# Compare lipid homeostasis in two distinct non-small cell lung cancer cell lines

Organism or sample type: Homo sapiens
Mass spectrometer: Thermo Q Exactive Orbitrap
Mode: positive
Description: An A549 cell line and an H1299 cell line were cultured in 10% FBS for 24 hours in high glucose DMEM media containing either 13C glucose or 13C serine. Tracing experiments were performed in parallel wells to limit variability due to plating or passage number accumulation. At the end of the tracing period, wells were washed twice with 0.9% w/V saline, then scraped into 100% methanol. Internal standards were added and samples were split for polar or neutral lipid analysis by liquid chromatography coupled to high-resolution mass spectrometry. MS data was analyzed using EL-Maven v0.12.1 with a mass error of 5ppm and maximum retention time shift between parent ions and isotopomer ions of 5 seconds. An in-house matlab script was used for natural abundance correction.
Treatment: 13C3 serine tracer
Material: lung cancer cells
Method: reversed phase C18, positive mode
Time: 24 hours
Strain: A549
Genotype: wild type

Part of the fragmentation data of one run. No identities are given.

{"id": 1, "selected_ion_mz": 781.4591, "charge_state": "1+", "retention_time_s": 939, "mz": [71.0854,80.8947,91.9978,95.0852,101.9921,102.1000,309.6774,429.7812], "rel": [63.6,54.6,100.0,64.8,61.6,58.9,56.6,64.5]}

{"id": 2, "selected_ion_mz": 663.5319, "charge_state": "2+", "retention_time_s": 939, "mz": [61.7654,61.7852,62.4231,63.5314,85.1463,92.9824,103.0236,103.2991,103.7558,157.3504,174.7683,202.3138,228.7450,271.9657,334.0397,381.3828,383.1397,439.2020,495.2660,551.3270], "rel": [9.0,9.1,9.7,9.2,11.6,12.5,11.3,10.7,10.9,12.2,13.7,13.1,14.8,12.8,12.8,15.9,18.1,56.5,100.0,61.6]}

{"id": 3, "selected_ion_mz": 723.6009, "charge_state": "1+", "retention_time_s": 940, "mz": [50.7633,50.9398,52.5318,54.4202,59.0966,64.9589,103.6091,121.3631,126.2670,129.6189,143.4028,158.2717,723.5983], "rel": [5.5,5.7,6.4,6.8,6.2,7.2,7.4,6.5,6.9,7.0,7.2,8.5,100.0]}

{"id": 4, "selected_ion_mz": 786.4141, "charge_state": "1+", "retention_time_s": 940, "mz": [62.0083,65.0841,184.0737,548.2142,669.6313], "rel": [17.2,18.9,100.0,24.5,23.3]}

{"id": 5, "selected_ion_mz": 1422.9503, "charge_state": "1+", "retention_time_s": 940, "mz": [109.1112,121.1552,131.8582,214.1486,256.9578,274.9685,309.2160,408.8253,573.4886,575.5022], "rel": [11.0,13.5,13.4,11.3,17.6,100.0,12.5,13.8,23.4,24.9]}

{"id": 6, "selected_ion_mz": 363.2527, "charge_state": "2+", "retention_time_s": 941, "mz": [57.0700,149.0231], "rel": [86.8,100.0]}

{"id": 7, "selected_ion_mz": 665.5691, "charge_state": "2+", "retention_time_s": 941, "mz": [53.0491,56.9237,57.0433,67.0015,68.1320,72.3087,79.9430,91.9916,100.1121,117.1383,147.4128,160.5983,174.4309,356.2373,381.3819,383.3989,597.9549,647.6429,665.5653], "rel": [14.1,14.5,14.0,14.6,16.0,14.4,14.0,17.7,60.3,23.8,15.0,13.6,16.0,16.6,100.0,88.2,24.7,60.3,27.7]}

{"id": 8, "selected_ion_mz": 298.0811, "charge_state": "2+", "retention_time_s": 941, "mz": [282.0510,284.0302,300.0615], "rel": [10.6,21.4,100.0]}

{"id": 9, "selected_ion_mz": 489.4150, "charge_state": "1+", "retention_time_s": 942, "mz": [54.6644,60.4023,62.8540,71.5987,94.4301,144.1634,152.5828,174.3080,211.4434,224.6504,264.5527,364.8142], "rel": [72.4,68.3,71.9,72.9,83.4,95.4,80.3,100.0,87.3,79.6,96.9,84.7]}

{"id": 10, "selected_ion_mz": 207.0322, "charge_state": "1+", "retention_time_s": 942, "mz": [60.0557,60.0644,61.0591,64.9554,64.9774,92.1037,109.1013,143.8766,150.0255,161.1313,184.9041,184.9212,207.0322], "rel": [100.0,26.5,36.8,25.8,37.4,30.2,33.7,31.3,30.7,44.5,31.6,27.9,60.4]}

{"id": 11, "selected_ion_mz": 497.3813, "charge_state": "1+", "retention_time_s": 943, "mz": [79.9698,88.9845,91.9920,92.8635,174.0699,381.0113,497.3775], "rel": [32.1,32.9,42.0,31.7,35.7,42.6,100.0]}

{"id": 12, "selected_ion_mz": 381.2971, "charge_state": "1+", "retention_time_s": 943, "mz": [53.8978,60.9283,91.9979,157.8093,381.2941], "rel": [22.5,19.9,45.8,26.4,100.0]}

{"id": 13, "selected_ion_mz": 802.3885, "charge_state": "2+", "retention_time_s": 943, "mz": [84.9230,86.5155,88.1397,88.9226,92.3838,148.6931,184.0735,247.4175], "rel": [46.1,46.2,54.3,46.6,54.9,52.3,100.0,56.3]}

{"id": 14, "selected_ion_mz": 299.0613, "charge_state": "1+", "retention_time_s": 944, "mz": [73.0467,91.0572,135.0029,227.0405,268.9967,281.0515,283.0484,285.0281,299.0627], "rel": [13.0,13.2,12.4,10.5,9.8,7.5,60.9,100.0,38.6]}

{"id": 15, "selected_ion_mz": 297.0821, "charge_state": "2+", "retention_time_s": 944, "mz": [281.0501,283.0299,299.0611], "rel": [10.2,19.2,100.0]}

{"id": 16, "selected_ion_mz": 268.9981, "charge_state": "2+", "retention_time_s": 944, "mz": [104.9922,186.9955], "rel": [100.0,6.7]}

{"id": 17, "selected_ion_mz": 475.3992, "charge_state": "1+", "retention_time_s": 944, "mz": [64.9774,67.9447,155.0193,171.0134,288.8048,327.0982,357.1450,357.8778,374.3489,434.3970], "rel": [33.5,18.7,24.6,100.0,26.9,22.4,25.9,21.0,24.1,26.1]}

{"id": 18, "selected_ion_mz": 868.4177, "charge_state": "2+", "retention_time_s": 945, "mz": [62.9893,72.6180,77.1415,91.2366,98.5475,104.9921,126.3442,128.9250,146.9818,151.2479], "rel": [7.6,8.9,8.7,8.9,9.8,100.0,10.9,9.4,11.3,11.1]}

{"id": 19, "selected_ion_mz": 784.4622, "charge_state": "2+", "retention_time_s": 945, "mz": [81.6600,103.1978,137.0275,183.8505,203.1734,221.2016,481.2550,485.3018,747.4488], "rel": [62.7,78.3,78.5,68.0,73.6,79.2,91.9,100.0,83.9]}

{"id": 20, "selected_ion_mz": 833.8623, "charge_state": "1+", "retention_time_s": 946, "mz": [60.0799,71.0378,75.0990,128.1029,170.1800,184.1913,203.9594,255.3008,311.8420,546.5493,548.5546,569.0227,578.5932,690.6421,695.7379,766.4064], "rel": [57.2,42.5,51.0,50.1,54.4,49.9,56.1,49.8,66.0,79.9,100.0,64.5,87.4,71.4,65.2,58.5]}

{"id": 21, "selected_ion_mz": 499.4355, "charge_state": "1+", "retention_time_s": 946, "mz": [153.0031,155.0188,171.0137,223.1176,239.1121,391.3062,475.3997], "rel": [21.5,20.4,100.0,6.6,13.1,10.1,10.3]}

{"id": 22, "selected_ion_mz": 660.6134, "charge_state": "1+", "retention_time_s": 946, "mz": [144.0833,153.0033,155.0188,171.0137,264.2586,266.2751,291.9014,391.3036,643.5844], "rel": [4.1,20.1,26.4,100.0,19.1,8.5,4.9,30.9,24.8]}

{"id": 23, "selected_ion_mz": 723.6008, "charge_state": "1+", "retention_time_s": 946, "mz": [76.0022,91.9978,115.1377,191.9983,476.0215,723.6006], "rel": [8.5,19.4,8.9,8.2,10.6,100.0]}

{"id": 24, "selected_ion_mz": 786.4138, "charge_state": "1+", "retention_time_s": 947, "mz": [56.5849,63.8372,66.0234,67.3260,68.6959,83.2303,103.1992,106.1401,116.5531,171.6070,258.5242,320.5651], "rel": [67.6,69.5,69.1,64.8,69.8,81.8,100.0,81.3,73.9,81.9,94.4,89.9]}

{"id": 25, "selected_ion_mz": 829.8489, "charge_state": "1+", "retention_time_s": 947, "mz": [60.0801,70.0639,89.1135,99.0982,105.8482,174.0259,212.8646,474.3320,505.4261,531.8009,546.5460,574.5781,743.6757], "rel": [61.5,52.3,54.8,65.3,52.5,60.2,55.2,54.8,82.2,65.7,100.0,71.6,59.4]}

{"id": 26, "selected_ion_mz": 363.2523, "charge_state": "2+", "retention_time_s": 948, "mz": [57.0701,149.0231], "rel": [94.6,100.0]}

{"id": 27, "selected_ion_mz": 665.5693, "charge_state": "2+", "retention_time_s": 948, "mz": [50.5602,52.0492,64.6215,65.3082,71.5662,91.9977,100.1118,115.7718,213.7300,215.2675,239.9162,265.2708,289.3669,332.8665,373.1892,381.3842,383.3979,647.6401,665.5627], "rel": [13.9,16.2,15.1,15.1,17.7,34.6,96.0,17.2,21.2,21.1,19.3,24.3,23.3,19.6,18.8,95.7,100.0,57.0,67.2]}

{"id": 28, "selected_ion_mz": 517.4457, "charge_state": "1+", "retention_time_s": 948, "mz": [50.0608,91.1008,171.0154,173.0290,174.1413,214.1928,465.3536], "rel": [69.9,94.4,98.9,87.6,88.1,95.7,100.0]}

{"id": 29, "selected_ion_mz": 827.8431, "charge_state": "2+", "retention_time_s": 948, "mz": [60.2226,63.0463,75.2771,121.1024,177.1280,181.6893,203.9084,215.3728,248.1548,272.5619,363.9125,544.5344,550.7665,679.7499,697.9585,719.2766], "rel": [48.7,41.9,46.4,55.4,50.7,57.6,53.7,51.6,49.6,54.3,57.5,100.0,55.7,58.0,65.3,59.6]}

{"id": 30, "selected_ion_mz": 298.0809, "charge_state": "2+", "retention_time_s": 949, "mz": [282.0503,284.0299,300.0615], "rel": [10.6,20.5,100.0]}

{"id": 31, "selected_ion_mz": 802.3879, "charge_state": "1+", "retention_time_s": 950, "mz": [68.0447,214.8576,253.9331,336.3538,374.8494,519.9592,696.9567], "rel": [67.1,83.0,83.4,89.8,83.5,100.0,90.4]}

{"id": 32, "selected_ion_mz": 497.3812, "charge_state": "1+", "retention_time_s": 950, "mz": [200.8295,211.0670,338.3305], "rel": [86.4,91.3,100.0]}

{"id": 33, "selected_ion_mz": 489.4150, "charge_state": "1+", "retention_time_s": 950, "mz": [76.9637,96.1175,215.7505,266.7606,489.4186], "rel": [64.5,76.9,80.2,84.4,100.0]}

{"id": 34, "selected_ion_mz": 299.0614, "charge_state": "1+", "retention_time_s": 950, "mz": [62.9816,68.0116,80.9478,91.0573,135.0035,225.0445,227.0405,268.9956,283.0483,285.0274,299.0624], "rel": [7.1,5.7,7.1,15.4,7.7,7.1,11.1,15.2,43.8,100.0,29.9]}

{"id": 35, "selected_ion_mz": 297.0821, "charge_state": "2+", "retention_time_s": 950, "mz": [281.0501,283.0299,299.0610], "rel": [10.8,18.9,100.0]}

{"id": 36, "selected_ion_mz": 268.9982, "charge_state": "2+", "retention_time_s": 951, "mz": [104.9921,186.9949], "rel": [100.0,8.1]}

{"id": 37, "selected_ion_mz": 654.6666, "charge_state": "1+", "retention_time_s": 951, "mz": [62.0512,69.0607,83.0766,89.0111,103.9885,111.1077,174.1329,268.2887,286.3012,368.3878,577.7173,636.6554], "rel": [20.5,6.4,9.1,6.5,7.6,7.2,8.3,38.2,77.6,49.3,8.6,100.0]}

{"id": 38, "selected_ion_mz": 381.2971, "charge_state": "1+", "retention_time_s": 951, "mz": [68.0861,99.0850,143.8947,143.9304,261.0842,381.2938], "rel": [17.3,20.9,21.4,20.1,19.3,100.0]}

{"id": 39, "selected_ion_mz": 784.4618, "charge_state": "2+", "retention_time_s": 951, "mz": [57.0698,69.4541,76.7796,83.4182,84.6680,88.1023,88.9258,102.1148,102.7992,221.1694,229.0006,317.3467,341.4956,568.9507,608.6134,699.0467,768.3195], "rel": [73.8,78.2,60.7,79.5,75.1,68.7,80.3,75.6,74.2,80.2,88.9,79.0,100.0,97.9,92.1,91.2,83.3]}

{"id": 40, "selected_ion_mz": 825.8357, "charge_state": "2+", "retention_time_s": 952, "mz": [62.5384,79.2874,79.3782,93.8365,95.0852,100.1014,175.1965,193.8437,281.5809,307.0175,471.8961,484.9210,486.2970,490.8979,542.5316], "rel": [54.2,67.8,57.3,62.5,77.4,76.0,75.9,70.6,68.2,65.6,82.7,79.1,69.7,68.2,100.0]}
